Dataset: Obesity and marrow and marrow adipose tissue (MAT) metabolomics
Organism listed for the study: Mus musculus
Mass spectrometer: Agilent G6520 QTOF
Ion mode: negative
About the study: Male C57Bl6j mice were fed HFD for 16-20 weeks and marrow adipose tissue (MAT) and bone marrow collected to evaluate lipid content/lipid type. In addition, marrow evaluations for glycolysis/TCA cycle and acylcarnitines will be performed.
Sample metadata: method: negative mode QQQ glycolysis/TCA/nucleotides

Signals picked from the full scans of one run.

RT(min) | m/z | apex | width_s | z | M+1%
18.93 | 272.890 | 3.7e2 | 8 | - | -
18.95 | 270.903 | 9.0e2 | 19 | - | -
18.95 | 499.275 | 6.7e2 | 20 | - | -
18.95 | 368.885 | 6.2e2 | 23 | - | -
18.95 | 445.242 | 5.2e2 | 6 | - | -
18.95 | 605.347 | 3.9e2 | 8 | - | -
18.96 | 309.104 | 7.8e2 | 11 | - | -
18.96 | 446.237 | 6.7e2 | 60 | - | -
18.96 | 460.234 | 6.6e2 | 45 | - | -
18.96 | 168.990 | 5.8e2 | 36 | - | -
19.00 | 464.263 | 4.8e2 | 11 | - | -
19.00 | 347.880 | 3.7e2 | 11 | - | -
19.01 | 449.293 | 7.3e2 | 17 | - | -
19.01 | 447.269 | 5.3e2 | 14 | - | -
19.01 | 444.862 | 4.5e2 | 14 | - | -
19.01 | 516.292 | 4.1e2 | 17 | - | -
19.01 | 353.858 | 3.7e2 | 48 | - | -
19.03 | 473.277 | 8.6e2 | 6 | - | -
19.03 | 579.331 | 5.9e2 | 29 | - | -
19.03 | 235.925 | 4.1e2 | 10 | - | -
19.05 | 397.865 | 8.3e2 | 24 | - | -
19.05 | 485.267 | 7.4e2 | 33 | - | -
19.05 | 637.342 | 6.1e2 | 62 | - | -
19.05 | 663.346 | 5.3e2 | 24 | - | -
19.06 | 464.271 | 6.3e2 | 33 | - | -
19.06 | 532.309 | 5.2e2 | 11 | - | -
19.06 | 727.361 | 4.9e2 | 9 | - | -
19.06 | 367.068 | 4.9e2 | 18 | - | -
19.06 | 130.087 | 4.9e2 | 24 | - | -
19.06 | 420.220 | 4.8e2 | 9 | - | -
19.06 | 476.328 | 4.2e2 | 17 | - | -
19.06 | 546.315 | 4.1e2 | 12 | - | -
19.08 | 119.032 | 6.7e2 | 15 | - | -
19.08 | 253.218 | 6.6e2 | 9 | - | -
19.08 | 196.903 | 4.7e2 | 11 | - | -
19.08 | 260.919 | 4.5e2 | 5 | - | -
19.08 | 546.306 | 4.5e2 | 8 | - | -
19.08 | 259.921 | 4.5e2 | 13 | - | -
19.08 | 420.226 | 4.5e2 | 23 | - | -
19.08 | 212.929 | 4.4e2 | 19 | - | -
